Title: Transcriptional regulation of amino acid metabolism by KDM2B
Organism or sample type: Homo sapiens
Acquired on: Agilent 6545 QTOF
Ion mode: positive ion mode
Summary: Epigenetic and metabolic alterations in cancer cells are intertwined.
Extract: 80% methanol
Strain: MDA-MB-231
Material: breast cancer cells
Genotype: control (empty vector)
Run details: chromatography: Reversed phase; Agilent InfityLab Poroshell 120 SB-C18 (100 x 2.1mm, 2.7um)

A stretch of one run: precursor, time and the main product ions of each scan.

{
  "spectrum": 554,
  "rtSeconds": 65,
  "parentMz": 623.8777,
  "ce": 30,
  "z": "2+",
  "mz_array": [594.8436,526.8468,482.8222,458.8587,436.8354,418.8200,414.8406,408.9187,396.8313,390.8721,362.9286,352.8983,350.8333,340.9322,322.8860,272.9463,242.9259,226.9527,216.9241,158.9636,106.9515,90.9769],
  "intensity_array": [4.4,14.8,5.3,12.1,4.7,6.2,9.1,5.0,4.0,5.7,5.9,4.6,4.0,4.2,9.4,13.1,3.1,100.0,32.6,38.4,6.1,40.1]
}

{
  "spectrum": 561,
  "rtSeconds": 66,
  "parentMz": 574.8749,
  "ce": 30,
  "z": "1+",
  "mz_array": [544.7656,488.7970,470.7950,448.8283,430.8021,402.7843,380.8484,370.8193,350.8323,336.8609,322.8859,312.8574,302.8288,301.8961,254.8996,244.8692,242.9254,234.8923,226.9526,216.9243,186.9105,158.9637,106.9506,98.9194,96.9225,90.9771,82.9457,80.9485],
  "intensity_array": [3.6,3.6,51.7,5.2,8.8,7.3,3.6,8.5,24.3,4.7,36.2,100.0,47.5,4.1,50.6,85.4,4.9,8.9,9.3,3.5,5.7,16.1,7.4,14.7,9.1,45.1,5.8,20.4]
}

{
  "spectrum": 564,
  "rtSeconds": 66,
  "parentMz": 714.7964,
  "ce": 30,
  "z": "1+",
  "mz_array": [634.7156,504.8204,486.8123,464.8286,442.7876,436.8348,418.8196,396.8417,368.8396,350.8314,338.8638,328.8296,322.8855,316.8674,314.8548,312.8571,270.8753,254.8982,226.9522,216.9238,158.9635,112.8961,106.9512,98.9192,96.9221,90.9768,82.9456,80.9483],
  "intensity_array": [9.9,8.6,100.0,16.7,9.9,73.4,66.1,31.6,7.8,14.6,22.0,27.8,28.3,8.5,19.2,15.7,7.2,8.3,12.5,15.6,22.7,23.1,11.1,12.6,40.9,61.4,21.1,50.4]
}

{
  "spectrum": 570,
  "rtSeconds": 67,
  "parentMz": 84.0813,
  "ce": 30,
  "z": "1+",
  "mz_array": [84.0813,82.0655,67.0552,56.0503,55.0552],
  "intensity_array": [100.0,1.8,0.5,3.0,5.1]
}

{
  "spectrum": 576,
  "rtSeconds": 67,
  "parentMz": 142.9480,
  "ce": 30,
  "mz_array": [142.9484,124.9371,86.4596,72.8240,71.3348,66.6395,63.4355],
  "intensity_array": [100.0,93.5,17.5,21.4,17.2,16.4,18.0]
}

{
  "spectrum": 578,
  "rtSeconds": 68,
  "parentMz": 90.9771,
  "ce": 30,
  "mz_array": [89.0374,88.0081,71.0244,54.3811,52.4426,51.8519],
  "intensity_array": [65.2,58.3,100.0,55.9,51.9,53.1]
}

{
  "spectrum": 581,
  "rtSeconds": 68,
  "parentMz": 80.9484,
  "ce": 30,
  "mz_array": [80.9483,51.1192,50.6476],
  "intensity_array": [100.0,1.2,1.2]
}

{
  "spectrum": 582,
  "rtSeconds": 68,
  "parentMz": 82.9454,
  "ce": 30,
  "mz_array": [82.9456,67.9813,51.1661],
  "intensity_array": [100.0,1.3,1.1]
}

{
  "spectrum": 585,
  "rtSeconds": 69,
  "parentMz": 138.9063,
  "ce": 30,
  "mz_array": [80.9484],
  "intensity_array": [100.0]
}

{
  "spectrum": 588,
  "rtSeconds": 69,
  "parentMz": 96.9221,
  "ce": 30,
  "mz_array": [96.9223,89.1419,61.2196,54.4935,51.2812],
  "intensity_array": [100.0,3.7,4.0,4.1,3.8]
}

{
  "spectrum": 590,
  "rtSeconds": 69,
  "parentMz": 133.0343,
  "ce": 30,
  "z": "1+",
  "mz_array": [128.8066,92.1192,74.0240,71.7642,70.6822],
  "intensity_array": [48.5,50.3,55.3,47.9,100.0]
}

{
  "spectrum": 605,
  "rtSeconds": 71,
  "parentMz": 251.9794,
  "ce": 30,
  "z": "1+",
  "mz_array": [234.1330,233.1504,216.1234,215.1383,215.0102,214.0056,198.1134,192.0238,191.0407,164.9300,134.0192,89.1083,80.9483,72.0818],
  "intensity_array": [5.3,11.2,19.6,13.7,10.8,100.0,14.7,16.4,90.5,3.5,11.3,3.1,9.0,39.8]
}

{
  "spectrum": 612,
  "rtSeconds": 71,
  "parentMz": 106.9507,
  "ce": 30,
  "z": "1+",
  "mz_array": [88.0763,70.0657,60.0452],
  "intensity_array": [25.6,18.0,100.0]
}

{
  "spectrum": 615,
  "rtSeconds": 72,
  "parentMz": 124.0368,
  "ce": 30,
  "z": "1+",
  "mz_array": [124.0390,117.1026,107.0198,98.9845,78.9345,78.0631],
  "intensity_array": [68.8,47.1,15.3,100.0,15.9,68.9]
}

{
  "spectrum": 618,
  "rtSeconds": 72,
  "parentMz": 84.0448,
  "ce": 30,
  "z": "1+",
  "mz_array": [84.0455,56.0503],
  "intensity_array": [100.0,38.9]
}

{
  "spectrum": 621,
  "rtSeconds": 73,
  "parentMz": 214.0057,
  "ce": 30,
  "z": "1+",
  "mz_array": [214.0056,195.9963,159.9954,158.0268,141.0009,124.9376,98.9191,96.9223],
  "intensity_array": [100.0,1.8,0.6,0.8,1.3,1.8,1.7,3.2]
}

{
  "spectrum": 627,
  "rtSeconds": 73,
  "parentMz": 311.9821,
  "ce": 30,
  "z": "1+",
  "mz_array": [214.0055,192.0238,191.0406,164.9299],
  "intensity_array": [21.3,8.7,8.9,100.0]
}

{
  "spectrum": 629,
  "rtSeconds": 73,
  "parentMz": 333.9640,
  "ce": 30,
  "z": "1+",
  "mz_array": [333.9654,315.9559,215.0097,214.0056,164.9299,142.9486],
  "intensity_array": [5.9,5.0,3.0,100.0,63.3,4.8]
}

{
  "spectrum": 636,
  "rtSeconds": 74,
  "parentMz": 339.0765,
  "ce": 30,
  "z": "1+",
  "mz_array": [280.0933,244.8690,221.0173,214.0054,193.0275,192.0237,191.0406,180.9041,174.9973,174.0135,169.9852,164.9299,158.9217,142.9486,104.1079],
  "intensity_array": [5.2,9.1,5.7,4.6,3.3,100.0,12.9,6.7,5.8,8.4,5.3,21.9,9.4,45.7,3.2]
}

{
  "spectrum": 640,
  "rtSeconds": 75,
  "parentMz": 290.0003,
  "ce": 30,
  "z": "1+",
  "mz_array": [192.0238,191.0407,174.9975,174.0135,169.9852,142.9487,124.9376,62.9828],
  "intensity_array": [100.0,8.9,5.2,10.3,13.1,64.9,4.6,4.6]
}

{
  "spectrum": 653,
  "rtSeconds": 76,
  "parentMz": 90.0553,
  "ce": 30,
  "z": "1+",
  "mz_array": [90.0557,74.9009,72.0818,71.0693,66.9823,51.0265],
  "intensity_array": [100.0,4.7,61.5,6.7,4.0,4.0]
}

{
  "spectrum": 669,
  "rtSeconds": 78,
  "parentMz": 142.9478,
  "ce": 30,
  "mz_array": [136.6181,124.9373,111.2400,78.8607,71.2783,65.6285,54.5442],
  "intensity_array": [14.8,100.0,13.3,14.7,31.5,12.6,15.9]
}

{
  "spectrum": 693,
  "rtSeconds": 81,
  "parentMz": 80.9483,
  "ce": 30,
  "mz_array": [80.9483,79.0549,65.9941,64.9982,63.0074,62.0151,60.0641,54.0347,53.0394],
  "intensity_array": [100.0,6.5,7.0,1.5,2.9,1.1,1.1,1.2,5.4]
}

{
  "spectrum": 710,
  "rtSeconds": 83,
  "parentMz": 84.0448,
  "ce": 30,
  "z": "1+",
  "mz_array": [84.0454,57.0346,56.0503,55.0553],
  "intensity_array": [100.0,1.1,21.9,1.0]
}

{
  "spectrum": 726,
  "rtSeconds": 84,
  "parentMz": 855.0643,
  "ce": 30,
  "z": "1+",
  "mz_array": [428.0332,348.0693,136.0624],
  "intensity_array": [23.5,24.2,100.0]
}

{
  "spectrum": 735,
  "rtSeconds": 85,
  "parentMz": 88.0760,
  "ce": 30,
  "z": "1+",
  "mz_array": [88.0763,72.9988,70.0662,69.0707,56.0503],
  "intensity_array": [100.0,2.2,23.6,0.9,1.0]
}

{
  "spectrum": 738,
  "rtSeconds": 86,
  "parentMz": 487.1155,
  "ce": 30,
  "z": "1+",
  "mz_array": [340.0620,336.9436,318.9335,308.0897,250.0934,238.8901,233.0595,222.9150,204.9030,189.0330,179.0492,174.0396,162.0218,152.0376,142.9488,124.9374,76.0224],
  "intensity_array": [8.1,10.8,10.0,29.5,3.3,6.0,38.7,100.0,3.5,14.3,51.3,5.1,12.8,84.8,5.2,4.7,7.0]
}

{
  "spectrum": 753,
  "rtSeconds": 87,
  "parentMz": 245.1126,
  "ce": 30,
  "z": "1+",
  "mz_array": [245.1128,148.0597,113.0545,112.0510,70.0662],
  "intensity_array": [29.9,3.0,5.2,55.7,100.0]
}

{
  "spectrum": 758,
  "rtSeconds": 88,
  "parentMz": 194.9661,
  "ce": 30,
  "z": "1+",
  "mz_array": [178.9517,177.0217,176.0382,159.0304,158.0268,148.0221,146.0273,138.0499,135.0445,130.0327,112.0221,105.0013,102.0379,100.0222,90.0559,89.0598,88.0397,86.0610],
  "intensity_array": [12.0,4.0,17.9,11.5,100.0,6.4,23.0,3.0,5.2,45.2,15.1,9.1,3.4,12.0,3.5,3.4,3.7,6.2]
}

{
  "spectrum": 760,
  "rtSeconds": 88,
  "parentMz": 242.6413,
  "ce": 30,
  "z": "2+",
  "mz_array": [370.2534,369.2470,352.2393,351.2386,334.2146,307.2201,306.2159,242.6422,240.1699,234.1276,233.6378,198.1456,197.6436,185.6315,185.1285,176.1226,154.1139,153.6128,134.0455,124.0064,116.0344,88.0403,85.0655,84.0813,74.0246,70.0297,67.0553,58.0658],
  "intensity_array": [10.6,50.5,7.6,44.4,26.4,7.3,38.5,100.0,39.3,22.0,17.0,5.1,25.0,13.0,84.5,14.5,8.9,51.8,57.3,10.8,18.0,96.8,5.1,26.3,7.3,5.8,6.9,8.0]
}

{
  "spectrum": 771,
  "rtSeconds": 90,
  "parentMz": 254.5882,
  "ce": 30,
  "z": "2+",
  "mz_array": [344.0882,308.0898,298.0858,291.0638,245.0584,233.0595,232.0740,223.0731,209.0772,200.5637,200.0690,189.0329,179.0492,173.0918,171.5600,162.0219,161.0967,157.0686,156.0650,130.0496,128.0707,110.0599,102.0552,85.0290,84.0448,80.9484,76.0225,57.0709],
  "intensity_array": [6.6,20.0,4.4,5.5,4.4,20.5,12.1,4.7,4.4,7.4,3.3,5.6,37.5,12.7,3.8,20.1,9.5,6.0,100.0,52.5,6.4,19.2,4.0,5.4,55.4,8.7,16.5,3.6]
}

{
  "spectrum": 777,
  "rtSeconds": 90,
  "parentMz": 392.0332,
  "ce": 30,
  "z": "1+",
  "mz_array": [392.0331,374.0229,290.0851,256.9807,142.9485,124.9375],
  "intensity_array": [20.5,26.3,19.0,6.3,7.2,100.0]
}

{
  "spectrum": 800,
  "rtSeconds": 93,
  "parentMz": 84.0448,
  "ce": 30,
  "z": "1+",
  "mz_array": [84.0454,56.0503,55.0551],
  "intensity_array": [100.0,20.8,1.8]
}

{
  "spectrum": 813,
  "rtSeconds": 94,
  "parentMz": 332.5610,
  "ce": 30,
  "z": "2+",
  "mz_array": [428.0357,348.0709,232.0842,137.0668,136.0623,124.0588,123.0557,97.0290],
  "intensity_array": [6.8,10.9,4.7,3.3,74.3,5.0,100.0,13.9]
}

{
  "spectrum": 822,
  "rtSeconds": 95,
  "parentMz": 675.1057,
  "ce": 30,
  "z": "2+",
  "mz_array": [564.0552,546.0388,542.0653,524.0571,451.0257,450.0190,444.0943,429.0431,428.0411,392.9777,348.0691,314.9620,296.9525,251.0946,250.0934,232.0836,216.9879,200.9330,137.0669,136.0624,97.0290],
  "intensity_array": [9.7,5.7,4.3,16.9,9.4,96.0,5.8,9.8,95.1,3.5,16.3,26.2,46.2,3.1,38.4,26.0,7.6,29.2,3.3,100.0,12.0]
}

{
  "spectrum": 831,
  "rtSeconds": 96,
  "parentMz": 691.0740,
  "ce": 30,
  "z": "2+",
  "mz_array": [657.9467,602.8583,579.9870,578.9815,577.9806,561.9269,524.0573,506.8345,499.9679,483.9601,482.9628,481.9576,463.9432,429.0343,428.0337,424.9089,408.8555,401.9884,383.9945,348.0696,330.0751,250.0932,232.0838,164.0575,136.0622,123.0556,98.0322,97.0291],
  "intensity_array": [4.2,3.8,3.6,5.4,37.7,13.4,7.5,5.1,8.0,5.5,12.7,93.8,6.9,5.3,44.1,4.9,4.4,6.7,36.3,15.7,28.4,16.7,28.7,5.1,90.5,38.9,3.9,100.0]
}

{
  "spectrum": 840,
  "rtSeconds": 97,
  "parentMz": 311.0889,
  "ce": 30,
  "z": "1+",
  "mz_array": [293.0612,247.0533,236.0583,235.0529,217.0420,182.0475,181.0424,180.0522,179.0476,172.0209,165.0205,164.0173,163.0247,162.0222,146.0071,144.0277,132.0545,131.0542,130.0497,118.0129,85.0481,84.0453,79.0215,78.0179,77.0253,76.0224,60.9915],
  "intensity_array": [5.3,6.5,4.7,20.9,5.0,7.0,51.0,5.5,10.5,5.4,9.5,81.0,8.6,16.7,17.3,6.6,4.1,5.0,28.0,11.1,3.5,23.8,3.8,100.0,5.6,40.1,5.4]
}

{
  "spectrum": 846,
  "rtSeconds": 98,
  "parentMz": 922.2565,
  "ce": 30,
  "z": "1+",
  "mz_array": [309.0919,308.0894,233.0593,179.0493,162.0217,76.0223],
  "intensity_array": [6.7,100.0,20.6,73.6,14.1,7.2]
}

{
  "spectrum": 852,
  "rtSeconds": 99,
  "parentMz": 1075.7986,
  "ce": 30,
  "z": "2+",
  "mz_array": [310.0882,309.0921,308.0894,233.0595,179.0493,162.0218],
  "intensity_array": [3.2,10.7,100.0,11.1,35.9,10.5]
}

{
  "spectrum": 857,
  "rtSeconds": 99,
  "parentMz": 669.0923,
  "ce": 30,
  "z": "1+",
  "mz_array": [380.0219,363.0139,362.0123,361.0154,343.9975,330.0749,318.0238,310.0091,309.0899,308.0894,300.0113,290.0812,286.9803,264.1002,258.9814,250.9780,233.0594,215.0477,179.0492,162.0217,130.0505,76.0225],
  "intensity_array": [27.4,7.6,100.0,4.6,31.7,6.5,3.2,3.2,3.2,35.1,3.3,6.3,20.1,3.6,11.3,3.2,20.0,4.5,80.5,25.8,4.0,15.8]
}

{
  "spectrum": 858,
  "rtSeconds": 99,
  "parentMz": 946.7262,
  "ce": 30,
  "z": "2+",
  "mz_array": [665.1278,664.1182,543.0721,542.0743,525.0552,524.0558,444.0935,429.0427,428.0398,350.0612,348.0695,332.0691,331.0724,330.0740,310.0891,309.0923,308.0889,291.0626,233.0595,232.0836,180.0511,179.0496,162.0223,144.0115,136.0613,130.0495],
  "intensity_array": [3.1,11.5,5.5,43.6,10.2,70.8,5.7,6.8,89.5,5.2,6.1,14.2,12.2,39.5,3.3,12.7,100.0,4.1,22.7,21.8,3.5,77.1,30.2,4.0,40.3,3.9]
}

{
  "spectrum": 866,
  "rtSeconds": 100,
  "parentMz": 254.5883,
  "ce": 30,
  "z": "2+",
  "mz_array": [344.0869,308.0891,298.0870,291.0620,245.0583,233.0592,232.0735,214.5590,209.0744,200.5634,200.0717,189.0332,184.0605,179.0489,173.0917,171.5600,162.0217,161.0964,157.0687,156.0648,131.0540,130.0493,128.0708,110.0608,102.0552,85.0289,84.0454,76.0224],
  "intensity_array": [7.5,14.5,3.9,7.0,3.7,21.9,11.5,3.8,3.8,7.0,4.3,4.6,4.6,36.6,19.3,7.5,18.6,13.6,7.6,100.0,4.4,54.5,5.3,20.1,5.0,5.0,56.3,14.0]
}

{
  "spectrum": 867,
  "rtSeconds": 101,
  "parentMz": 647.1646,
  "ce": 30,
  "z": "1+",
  "mz_array": [340.0806,322.0675,309.0916,308.0895,291.0673,265.0472,256.0919,247.0387,245.0585,234.0617,233.0593,211.0375,193.0269,181.0451,180.0517,179.0492,162.0217,144.0115,131.0453,130.0493,76.0224],
  "intensity_array": [4.6,10.5,7.2,37.7,3.0,3.8,5.4,3.4,4.5,5.0,29.2,11.3,9.4,4.4,6.8,100.0,34.0,3.0,5.3,8.9,20.6]
}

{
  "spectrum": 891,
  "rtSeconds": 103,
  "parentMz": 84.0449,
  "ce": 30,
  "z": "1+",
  "mz_array": [84.0455,57.0345,56.0503,55.0552],
  "intensity_array": [100.0,1.1,21.6,1.7]
}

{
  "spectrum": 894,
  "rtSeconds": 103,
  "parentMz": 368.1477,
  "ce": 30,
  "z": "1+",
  "mz_array": [267.8855,238.9881,219.0977,202.0701,201.0868,184.0603,174.0768,173.0919,150.0586,147.0778,133.0311,131.0526,130.0495,129.0663,104.0533,90.0559,84.0447,56.0502],
  "intensity_array": [3.4,4.1,41.0,32.2,19.5,58.0,3.4,21.7,43.6,11.0,16.6,3.8,100.0,4.6,14.9,9.7,32.0,4.0]
}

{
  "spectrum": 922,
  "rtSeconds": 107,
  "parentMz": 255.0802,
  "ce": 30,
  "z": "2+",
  "mz_array": [308.0896,298.0870,291.0630,245.0579,233.0592,232.0782,223.5635,214.5594,201.0628,200.5635,179.0491,177.5586,174.0766,172.0511,162.0218,161.0966,157.0682,156.0648,149.0490,130.0495,128.0707,110.0609,98.0607,85.0289,84.0447,82.0657,76.0224,57.0709],
  "intensity_array": [16.1,4.9,9.4,7.9,24.8,6.3,11.5,5.8,8.3,33.5,52.0,13.5,65.5,13.5,37.1,16.7,7.8,100.0,6.4,28.2,24.1,19.6,6.8,12.7,89.6,5.1,28.2,4.6]
}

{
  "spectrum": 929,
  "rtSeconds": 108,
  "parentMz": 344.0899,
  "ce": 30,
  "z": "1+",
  "mz_array": [344.0883,327.0834,326.0792,298.0878,280.0758,270.0611,269.0578,225.0703,197.0388,156.0650,69.9146],
  "intensity_array": [100.0,1.3,20.1,1.2,1.0,0.9,8.0,1.2,1.0,0.6,1.0]
}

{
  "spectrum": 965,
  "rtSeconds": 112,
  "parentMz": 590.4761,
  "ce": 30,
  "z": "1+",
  "mz_array": [590.4738,152.0572,136.0625],
  "intensity_array": [100.0,1.9,1.6]
}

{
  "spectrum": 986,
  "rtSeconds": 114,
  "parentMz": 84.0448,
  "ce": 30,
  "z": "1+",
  "mz_array": [84.0454,56.0503,55.0552],
  "intensity_array": [100.0,24.0,1.4]
}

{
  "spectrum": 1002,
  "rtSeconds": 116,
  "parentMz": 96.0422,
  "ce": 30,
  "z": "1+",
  "mz_array": [96.0450,69.0451,68.0504,67.0553,55.0552,53.9997],
  "intensity_array": [100.0,6.3,9.8,34.0,11.3,5.4]
}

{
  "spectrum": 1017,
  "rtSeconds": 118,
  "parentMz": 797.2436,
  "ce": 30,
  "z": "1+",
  "mz_array": [281.0723,153.0347,152.0322,136.0625],
  "intensity_array": [14.7,4.2,100.0,3.1]
}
